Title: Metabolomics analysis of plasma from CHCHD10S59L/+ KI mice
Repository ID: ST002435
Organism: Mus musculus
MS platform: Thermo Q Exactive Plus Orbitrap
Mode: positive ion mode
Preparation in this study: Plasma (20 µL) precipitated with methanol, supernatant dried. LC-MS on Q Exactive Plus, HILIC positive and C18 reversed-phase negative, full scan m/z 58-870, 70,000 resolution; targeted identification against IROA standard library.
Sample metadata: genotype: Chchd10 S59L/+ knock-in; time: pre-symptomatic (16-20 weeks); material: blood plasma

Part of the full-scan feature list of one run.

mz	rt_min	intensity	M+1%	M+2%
510.464	2.05	3.6e5	-	-
218.139	2.05	3.4e5	-	-
336.229	2.06	1.0e6	-	-
198.132	2.06	9.4e5	-	-
212.129	2.06	5.9e5	-	-
99.117	2.06	3.8e5	-	-
367.271	2.06	1.0e6	24	-
323.234	2.06	8.2e5	-	-
194.118	2.06	5.9e5	-	-
304.187	2.06	4.5e5	-	-
67.055	2.06	4.4e5	-	-
498.290	2.06	4.3e5	-	-
284.207	2.06	4.1e5	-	-
72.045	2.06	3.4e5	-	-
71.086	2.07	7.3e5	-	-
533.327	2.07	6.0e5	31	-
256.092	2.07	6.0e5	20	-
198.076	2.07	5.4e5	-	-
385.355	2.07	4.3e5	-	-
254.148	2.07	4.0e5	-	-
516.300	2.07	3.5e5	-	-
125.060	2.07	3.4e5	-	-
254.095	2.07	1.9e6	-	-
480.279	2.07	9.3e5	33	-
126.128	2.07	7.6e5	-	-
85.102	2.07	7.2e5	-	-
236.138	2.07	4.1e5	-	-
88.076	2.09	1.5e6	-	-
256.176	2.09	5.6e5	-	-
265.101	2.09	3.9e5	-	-
285.218	2.10	7.1e5	-	-
173.118	2.10	7.1e5	-	-
273.181	2.10	5.1e5	-	-
315.135	2.10	3.6e5	-	-
150.055	2.10	7.6e5	-	-
129.066	2.11	5.4e5	-	-
151.062	2.11	4.3e5	-	-
486.392	2.11	4.5e5	31	-
83.061	2.12	1.6e6	-	-
528.345	2.12	7.9e5	41	-
470.397	2.12	7.6e5	28	-
271.202	2.12	6.5e5	14	-
216.124	2.12	8.9e5	-	-
163.076	2.12	6.3e5	-	-
346.235	2.12	4.7e5	-	-
135.081	2.12	4.0e5	-	-
266.114	2.13	2.3e6	14	-
442.293	2.13	1.3e6	28	-
204.069	2.13	1.3e6	9	-
168.066	2.13	5.9e5	-	-
283.112	2.13	5.1e5	21	-
159.121	2.13	5.0e5	-	-
363.211	2.13	7.6e5	22	-
115.051	2.13	7.2e5	-	-
261.182	2.14	6.1e5	-	-
188.092	2.14	4.2e5	-	-
230.248	2.14	3.5e5	-	-
361.344	2.14	6.6e5	25	-
151.062	2.14	5.8e5	-	-
172.097	2.15	5.7e5	-	-
97.065	2.15	2.2e6	7	-
299.197	2.15	5.9e5	-	-
88.076	2.16	1.5e6	-	-
291.065	2.16	8.0e5	-	-
127.112	2.16	4.6e5	-	-
172.206	2.17	1.2e6	-	-
174.055	2.17	5.9e5	-	-
159.102	2.18	4.0e5	-	-
403.366	2.18	4.0e5	-	-
177.066	2.18	1.1e6	-	-
123.081	2.18	5.7e5	-	-
403.206	2.18	4.4e5	27	-
108.045	2.18	1.5e6	8	-
95.086	2.18	1.0e6	-	-
158.154	2.18	6.5e5	-	-
245.150	2.18	4.8e5	-	-
100.040	2.18	4.7e5	-	-
390.222	2.18	3.4e5	23	-
154.069	2.20	2.1e6	8	-
392.201	2.20	4.0e5	29	-
155.054	2.20	8.1e5	-	-
395.401	2.20	4.5e5	-	-
207.150	2.21	5.8e5	-	-
244.155	2.21	3.9e5	-	-
166.087	2.21	6.8e5	-	-
74.097	2.22	2.4e6	-	-
139.988	2.22	5.4e5	-	-
201.143	2.23	8.7e5	-	-
194.118	2.23	7.1e5	-	-
239.078	2.23	5.1e5	-	-
183.113	2.24	1.1e6	-	-
109.032	2.24	4.4e5	-	-
228.088	2.24	3.9e5	-	-
206.074	2.24	2.3e6	-	-
361.195	2.24	5.7e5	-	-
165.047	2.24	5.0e5	-	-
172.061	2.24	3.9e5	-	-
165.011	2.25	9.3e5	-	-
208.070	2.25	6.9e5	-	-
437.233	2.25	4.3e5	27	33
256.105	2.25	3.9e5	-	-
190.071	2.25	8.5e5	-	-
130.050	2.25	8.4e5	-	-
423.217	2.25	4.6e5	-	-
115.054	2.25	4.3e5	-	-
151.031	2.25	3.8e5	-	-
138.995	2.25	3.7e5	-	-
168.039	2.26	3.5e5	-	-
189.047	2.26	1.3e6	-	-
166.042	2.26	9.9e5	-	-
112.113	2.26	4.6e5	-	-
191.044	2.26	3.6e5	-	-
141.111	2.27	3.7e5	-	-
139.123	2.27	3.4e5	-	-
254.187	2.27	3.4e5	-	-
163.031	2.27	1.1e6	17	37
195.123	2.27	4.1e5	-	-
185.165	2.27	3.9e5	-	-
158.137	2.28	7.4e5	-	-
356.255	2.28	3.9e5	-	-
259.166	2.29	1.5e6	14	-
242.139	2.30	1.9e6	17	-
291.244	2.30	7.8e5	-	-
130.159	2.30	4.8e5	-	-
268.105	2.31	3.8e5	-	-
172.097	2.32	1.6e6	-	-
300.202	2.32	1.1e6	19	-
431.238	2.32	7.0e5	31	-
402.186	2.32	5.9e5	17	-
283.176	2.32	1.6e6	-	-
83.061	2.32	1.3e6	-	-
314.197	2.32	4.7e5	19	-
222.122	2.32	4.3e5	-	-
137.027	2.33	1.4e6	-	-
119.017	2.33	9.6e5	-	-
430.390	2.33	8.0e5	27	-
468.227	2.33	5.2e5	22	35
376.125	2.33	5.0e5	-	-
416.202	2.34	1.4e6	20	-
236.138	2.34	1.1e6	15	-
264.121	2.34	3.9e5	-	-
267.132	2.34	9.2e5	-	-
184.986	2.34	4.3e5	-	-
240.097	2.34	3.5e5	-	-
73.029	2.35	3.7e5	-	-
233.064	2.35	1.2e6	-	-
238.100	2.35	7.4e5	-	-
152.057	2.35	5.5e5	-	-
405.222	2.35	4.0e5	22	-
264.109	2.36	2.4e6	13	-
298.115	2.36	1.5e6	-	-
219.077	2.36	1.3e6	-	-
237.088	2.36	1.3e6	16	-
228.124	2.36	9.0e5	-	-
257.114	2.36	8.3e5	16	-
287.161	2.36	6.0e5	-	-
246.098	2.36	5.4e5	-	-
166.073	2.36	1.4e6	-	-
230.139	2.36	1.0e6	-	-
204.124	2.36	4.0e5	-	-
219.027	2.36	3.6e5	-	-
276.109	2.37	1.1e6	12	-
241.082	2.37	8.2e5	-	-
416.112	2.37	1.9e6	19	26
315.192	2.37	1.2e6	20	-
414.338	2.37	5.0e5	30	-
284.332	2.38	5.5e5	26	-
234.098	2.38	3.5e5	-	-
142.050	2.38	4.9e5	-	-
170.045	2.39	6.6e5	-	-
188.056	2.39	4.4e5	-	-
258.182	2.40	8.8e5	17	-
578.871	2.40	4.6e5	-	-
217.061	2.40	4.2e5	-	-
131.930	2.40	3.7e5	-	-
240.171	2.41	2.2e6	-	-
144.983	2.41	1.9e6	-	-
296.259	2.41	9.7e5	-	-
188.129	2.41	9.4e5	-	-
146.981	2.41	9.0e5	-	-
124.113	2.41	5.9e5	-	-
390.338	2.41	4.2e5	32	-
229.119	2.41	3.5e5	-	-
172.957	2.42	8.4e5	11	35
335.197	2.42	4.1e5	-	-
370.369	2.42	3.4e5	-	-
233.983	2.43	8.5e5	-	-
325.250	2.44	1.8e6	14	-
280.264	2.44	4.9e5	-	-
485.291	2.44	3.6e5	-	-
262.979	2.47	9.5e5	-	-
402.016	2.47	5.3e5	-	-
404.017	2.47	3.9e5	-	-
113.964	2.47	4.3e5	-	-
294.004	2.48	2.1e6	-	-
275.994	2.48	4.6e5	-	-
410.052	2.48	4.4e5	-	-
163.060	2.48	1.4e6	-	-
127.039	2.48	1.3e6	8	-
109.029	2.48	6.0e5	-	-
